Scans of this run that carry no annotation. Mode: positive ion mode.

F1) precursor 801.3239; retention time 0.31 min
strong (>30%): 143.0703 203.0912
medium (5-30%): 97.0287 127.0398 144.0741 145.0498 173.0813 185.0808 204.0947 221.1020

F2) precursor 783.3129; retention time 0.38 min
strong (>30%): 143.0701 203.0914 221.1018
medium (5-30%): 97.0288 127.0391 144.0736 145.0492 173.0805 185.0807 204.0947

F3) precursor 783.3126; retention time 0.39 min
strong (>30%): 143.0704 203.0916 221.1015
medium (5-30%): 97.0288 113.0598 127.0384 144.0737 145.0496 173.0804 185.0807

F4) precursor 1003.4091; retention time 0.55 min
strong (>30%): 143.0702 203.0915 221.1018
medium (5-30%): 97.0282 173.0818 185.0802 204.0980 222.1033 279.1442 383.1573

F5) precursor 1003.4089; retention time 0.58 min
strong (>30%): 143.0701 203.0921 221.1021
medium (5-30%): 97.0278 145.0495 155.0698 173.0815 185.0808 279.1437 383.1552

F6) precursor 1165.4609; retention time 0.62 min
strong (>30%): 143.0702 203.0918 221.1020
medium (5-30%): 145.0503 163.0591 185.0806 222.1049 279.1450 325.1125 383.1564

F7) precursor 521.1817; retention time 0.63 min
strong (>30%): 240.0748 249.0817 321.1033 337.0831 521.1812
medium (5-30%): 143.0698 229.0639 259.0463 301.0862 330.1081

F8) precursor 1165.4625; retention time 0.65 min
strong (>30%): 143.0705 203.0911 221.1021 383.1552
medium (5-30%): 97.0290 145.0504 163.0603 185.0808 222.1076 325.1157

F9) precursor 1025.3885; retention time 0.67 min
strong (>30%): 1025.3892
medium (5-30%): 143.0702 521.1815 643.2407
weak (<5%): 185.0808 203.0892 221.1047 222.1047 521.6808 602.7084

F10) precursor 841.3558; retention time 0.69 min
strong (>30%): 143.0702 185.0817 203.0908
medium (5-30%): 97.0286 113.0598 127.0388 145.0498 155.0688 221.1010 279.1442

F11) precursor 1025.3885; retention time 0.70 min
strong (>30%): 1025.3888
medium (5-30%): 143.0702 203.0922 221.1027 643.2396
weak (<5%): 145.0507 204.0911 279.1410 521.1774 805.2935

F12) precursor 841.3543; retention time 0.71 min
strong (>30%): 143.0707 185.0810 203.0910 221.1014
medium (5-30%): 97.0278 113.0602 127.0383 155.0688 204.0946 279.1418

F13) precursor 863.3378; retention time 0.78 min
strong (>30%): 863.3375
medium (5-30%): 143.0699 203.0904
weak (<5%): 221.1032 440.1529 440.6569 481.1776 602.2219 643.2413 644.2442

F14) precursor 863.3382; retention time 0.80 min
strong (>30%): 863.3363
medium (5-30%): 440.1617
weak (<5%): 143.0706 145.0508 185.0806 203.0969 204.0959 221.1003 229.1157 521.1793

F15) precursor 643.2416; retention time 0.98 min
strong (>30%): 643.2413
medium (5-30%): 330.1075 423.1428 463.1749
weak (<5%): 625.2138

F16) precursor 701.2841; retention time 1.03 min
strong (>30%): 701.2812
medium (5-30%): 143.0700 145.0457 177.0556 203.0934 221.0990 481.1920

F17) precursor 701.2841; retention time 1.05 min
strong (>30%): 701.2855
weak (<5%): 97.0283 143.0709 145.0479 243.0811 330.1102 359.1181 625.2410

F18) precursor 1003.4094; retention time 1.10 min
strong (>30%): 143.0705 203.0901 221.1015
medium (5-30%): 97.0298 127.0408 144.0751 185.0815 279.1470 383.1591 384.1625

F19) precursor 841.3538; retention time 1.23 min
strong (>30%): 143.0703 203.0918
medium (5-30%): 85.0279 97.0281 127.0401 144.0741 173.0798 185.0810 221.1016 279.1419

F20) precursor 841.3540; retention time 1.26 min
strong (>30%): 143.0706 203.0904
medium (5-30%): 85.0293 97.0283 144.0735 145.0502 155.0710 161.0806 185.0801 221.1011

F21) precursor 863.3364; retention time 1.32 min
strong (>30%): 863.3353
weak (<5%): 97.0293 143.0698 203.0902 221.1080 239.1306 325.1134

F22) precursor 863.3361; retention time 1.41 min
strong (>30%): 863.3379
medium (5-30%): 143.0722 203.0902
weak (<5%): 543.1891

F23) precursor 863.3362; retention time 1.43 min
strong (>30%): 863.3394
medium (5-30%): 143.0673 203.0907 221.1027 223.0969
weak (<5%): 511.0379

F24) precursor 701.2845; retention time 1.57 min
strong (>30%): 701.2836
medium (5-30%): 81.0353 97.0273 243.0794 447.0218 644.0124

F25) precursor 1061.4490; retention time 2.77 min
strong (>30%): 143.0695 185.0822 203.0913 221.1015
medium (5-30%): 97.0283 113.0634 155.0694 243.1244 279.1434 383.1534

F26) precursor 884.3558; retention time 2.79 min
strong (>30%): 143.0696 203.0927 221.1021
medium (5-30%): 113.0601 144.0724 145.0509 155.0687 185.0814 279.1434 383.1544

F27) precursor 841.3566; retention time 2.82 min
strong (>30%): 85.0286 143.0712 185.0813 203.0914 221.1027
medium (5-30%): 111.0436 119.0704 161.0816 204.0957 222.1018

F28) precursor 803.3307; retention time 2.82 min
strong (>30%): 143.0700 185.0804 203.0903 221.1011
medium (5-30%): 97.0275 113.0610 117.0557 155.0706 173.0792 325.1132

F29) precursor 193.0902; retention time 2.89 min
strong (>30%): 128.0503 146.0600 147.0917
medium (5-30%): 129.0509 132.0454 132.0678 133.0760 135.0436 147.0623 148.0988

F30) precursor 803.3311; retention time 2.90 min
strong (>30%): 143.0689 185.0809 203.0918 221.1031
medium (5-30%): 85.0294 97.0282 113.0602 145.0477 243.1209 279.1414

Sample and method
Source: Homo sapiens
Instrument: maXis
Extract: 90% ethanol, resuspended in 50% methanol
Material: feces (swab extract)
Method: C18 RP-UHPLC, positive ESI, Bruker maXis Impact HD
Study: feeding study
Tags: human, fecal, swab wash test
